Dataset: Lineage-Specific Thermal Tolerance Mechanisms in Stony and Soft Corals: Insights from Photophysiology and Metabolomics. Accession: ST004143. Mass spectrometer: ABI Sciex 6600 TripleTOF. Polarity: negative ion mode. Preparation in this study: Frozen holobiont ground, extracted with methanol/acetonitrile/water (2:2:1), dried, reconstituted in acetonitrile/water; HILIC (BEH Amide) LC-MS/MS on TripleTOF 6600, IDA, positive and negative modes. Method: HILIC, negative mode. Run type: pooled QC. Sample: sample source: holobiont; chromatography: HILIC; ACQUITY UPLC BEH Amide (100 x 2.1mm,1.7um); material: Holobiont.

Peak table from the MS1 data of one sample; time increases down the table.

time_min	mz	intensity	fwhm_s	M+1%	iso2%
2.47	218.023	1.2e4	5	-	-
2.47	1176.580	1.2e4	5	62	62
2.47	1150.565	5.4e3	4	-	-
2.47	609.310	5.2e3	3	-	-
2.47	211.059	4.8e3	18	-	-
2.47	507.436	4.6e3	5	-	-
2.47	1188.578	4.5e3	3	59	-
2.47	220.022	4.3e3	4	-	-
2.47	639.166	4.1e3	3	-	-
2.47	554.340	3.6e3	9	-	-
2.47	1152.570	3.4e3	3	-	-
2.47	389.201	2.5e3	5	-	-
2.47	939.640	2.5e3	3	-	-
2.48	1045.563	4.3e4	3	69	53
2.48	912.601	2.7e4	3	49	45
2.48	495.437	8.8e3	5	33	-
2.48	230.024	8.1e3	5	-	-
2.48	746.487	7.6e3	6	37	-
2.48	312.069	6.3e3	7	-	-
2.48	499.273	6.0e3	5	36	-
2.48	831.572	5.9e3	3	-	-
2.48	330.080	5.8e3	5	-	-
2.48	405.094	4.3e3	7	-	-
2.48	655.328	4.2e3	6	-	-
2.48	241.081	4.1e3	14	-	-
2.48	701.164	3.6e3	3	-	-
2.48	232.021	3.3e3	4	-	-
2.48	378.994	3.2e3	4	-	-
2.48	323.094	3.2e3	5	-	-
2.48	616.217	3.1e3	3	-	-
2.48	397.185	2.9e3	10	-	-
2.48	391.208	2.9e3	6	-	-
2.48	387.184	2.8e3	7	-	-
2.48	607.298	2.6e3	3	-	-
2.48	395.165	2.2e3	13	-	-
2.49	804.536	2.2e4	3	44	-
2.49	268.091	1.0e4	5	-	-
2.49	698.551	5.9e3	4	-	-
2.49	381.188	5.6e3	16	-	-
2.49	655.189	4.5e3	5	-	-
2.49	383.203	4.3e3	13	-	-
2.49	531.148	3.7e3	7	-	-
2.49	537.483	3.7e3	4	-	-
2.49	908.608	3.2e3	5	-	-
2.49	369.224	3.1e3	21	-	-
2.49	269.103	3.1e3	3	-	-
2.49	206.021	2.7e3	18	-	-
2.49	392.108	2.7e3	5	-	-
2.49	397.180	2.6e3	11	-	-
2.49	1081.524	2.3e3	5	-	-
2.50	687.353	3.4e4	5	35	37
2.50	224.031	1.8e4	19	-	-
2.50	284.122	6.7e3	5	-	-
2.50	597.335	5.9e3	5	-	-
2.50	593.229	5.2e3	10	-	-
2.50	884.571	5.0e3	3	-	-
2.50	1049.461	4.4e3	5	73	-
2.50	442.089	3.3e3	6	-	-
2.50	595.235	3.2e3	10	-	-
2.50	670.518	3.2e3	5	-	-
2.50	224.102	3.2e3	5	-	-
2.50	539.104	2.9e3	6	-	-
2.50	257.113	2.7e3	5	-	-
2.50	674.504	2.5e3	4	-	-
2.50	703.160	2.4e3	3	-	-
2.50	494.174	2.4e3	4	-	-
2.51	1016.558	4.0e4	9	-	-
2.51	481.252	2.3e4	4	26	-
2.51	367.209	1.1e4	11	21	-
2.51	798.532	1.0e4	3	46	-
2.51	297.027	1.0e4	9	-	-
2.51	1089.444	5.3e3	6	-	-
2.51	952.578	5.3e3	4	-	-
2.51	509.451	5.2e3	6	36	-
2.51	896.608	4.9e3	3	-	-
2.51	230.138	4.4e3	4	-	-
2.51	517.127	3.3e3	12	-	-
2.51	1087.445	3.0e3	3	-	-
2.51	712.564	2.6e3	5	-	-
2.51	476.184	2.4e3	8	-	-
2.52	535.297	4.2e4	3	25	-
2.52	977.544	5.3e3	7	-	-
2.52	467.405	5.2e3	5	-	-
2.52	988.343	3.6e3	4	62	-
2.52	451.225	3.3e3	3	-	-
2.52	688.519	2.3e3	3	-	-
2.52	646.474	2.2e3	3	-	-
2.53	1051.482	2.0e4	6	55	84
2.53	553.118	1.8e4	7	35	16
2.53	990.352	1.4e4	5	-	-
2.53	559.297	1.4e4	5	-	-
2.53	427.182	7.6e3	3	-	-
2.53	1083.545	6.0e3	7	54	-
2.53	560.309	4.8e3	3	-	-
2.53	1067.453	4.4e3	6	-	-
2.53	343.036	4.0e3	5	-	-
2.53	1103.417	3.7e3	4	46	86
2.53	1069.451	3.6e3	5	-	-
2.53	1056.505	3.0e3	4	-	-
2.53	429.178	2.5e3	3	-	-
2.54	361.171	7.7e3	4	-	-
2.54	664.450	5.8e3	3	-	-
2.54	992.352	4.0e3	3	-	-
2.54	1057.540	3.6e3	4	-	-
2.54	432.149	3.3e3	5	-	-
2.54	323.090	2.5e3	4	-	-
2.54	428.073	2.4e3	4	-	-
2.54	1088.448	2.2e3	3	-	-
2.55	989.538	3.0e4	10	59	-
2.55	758.490	1.4e4	3	38	-
2.55	734.203	7.1e3	4	54	36
2.55	978.552	4.9e3	3	-	-
2.55	468.118	4.2e3	3	-	-
2.56	929.518	2.7e4	9	47	-
2.56	964.422	1.5e4	4	-	-
2.56	386.188	7.6e3	4	-	-
2.56	641.171	6.4e3	10	-	-
2.56	587.341	5.3e3	3	-	-
2.56	1079.405	4.8e3	3	-	-
2.56	425.081	3.8e3	6	-	-
2.56	1081.406	2.7e3	5	-	-
2.57	770.179	4.3e4	4	54	67
2.57	521.282	3.6e4	2	28	-
2.57	1025.467	2.4e4	3	59	90
2.57	605.349	2.0e4	3	32	-
2.57	677.113	1.7e4	3	-	-
2.57	907.532	1.1e4	4	47	-
2.57	776.226	9.9e3	3	-	-
2.57	211.106	9.3e3	4	-	-
2.57	898.582	6.5e3	6	-	-
2.57	1041.436	4.9e3	4	-	-
2.57	506.122	4.9e3	6	-	-
2.57	912.564	4.1e3	3	-	-
2.57	578.335	4.0e3	3	-	-
2.57	397.256	3.9e3	16	-	-
2.57	452.092	3.6e3	8	-	-
2.57	609.229	3.5e3	9	-	-
2.57	616.223	3.0e3	7	-	-
2.58	311.043	3.5e4	5	10	6
2.58	909.550	2.3e4	4	39	-
2.58	321.106	1.4e4	3	-	-
2.58	636.417	8.4e3	2	-	-
2.58	1063.428	7.4e3	4	70	62
2.58	1061.429	6.4e3	3	41	-
2.58	553.511	5.2e3	5	-	-
2.58	680.114	4.3e3	3	-	-
2.58	603.333	4.0e3	3	-	-
2.58	665.178	3.6e3	4	-	-
2.58	1005.481	3.4e3	4	-	-
2.58	905.509	3.4e3	6	-	-
2.58	681.117	3.4e3	3	-	-
2.58	252.032	3.1e3	6	-	-
2.58	367.060	3.0e3	8	-	-
2.58	716.453	2.8e3	3	-	-
2.58	690.334	2.4e3	4	-	-
2.60	107.036	3.5e4	8	4	-
2.60	939.479	2.5e4	4	66	-
2.60	170.022	2.3e4	7	-	-
2.60	613.235	2.1e4	4	24	54
2.60	243.060	2.0e4	7	-	-
2.60	516.124	1.7e4	10	-	-
2.60	653.196	8.3e3	4	37	-
2.60	133.627	7.5e3	8	-	-
2.60	172.020	7.4e3	6	-	-
2.60	509.284	7.2e3	3	-	-
2.60	678.125	6.3e3	4	-	-
2.60	905.522	6.3e3	4	-	-
2.60	92.025	5.7e3	6	-	-
2.60	320.050	3.8e3	4	-	-
2.60	887.567	2.9e3	3	-	-
2.60	913.581	2.5e3	5	-	-
2.61	419.083	2.7e4	3	-	-
2.61	553.263	1.6e4	4	-	-
2.61	730.456	1.1e4	3	-	-
2.61	560.320	2.3e3	4	-	-
2.62	733.173	2.6e4	4	49	32
2.62	577.319	2.4e4	4	35	-
2.62	781.201	2.2e4	3	56	-
2.62	848.233	8.4e3	3	-	-
2.62	675.142	5.3e3	10	-	-
2.62	421.081	4.9e3	3	-	-
2.62	377.995	4.2e3	3	-	-
2.62	452.087	3.0e3	8	-	-
2.62	702.444	2.9e3	4	-	-
2.63	483.267	3.0e4	4	-	-
2.63	670.189	2.9e4	3	-	-
2.63	641.108	2.5e4	3	65	-
2.63	701.112	2.2e4	3	49	84
2.63	531.162	2.1e4	5	56	16
2.63	917.497	1.2e4	6	55	-
2.63	671.179	1.0e4	6	-	-
2.63	242.066	9.7e3	5	-	-
2.63	873.330	8.8e3	3	58	-
2.63	703.140	6.4e3	6	-	-
2.63	229.063	3.9e3	3	-	-
2.63	673.176	2.6e3	4	-	-
2.64	481.252	2.6e4	3	17	-
2.64	579.186	3.2e3	2	-	-
2.65	368.013	1.5e4	3	27	93
2.65	272.065	7.3e3	4	-	-
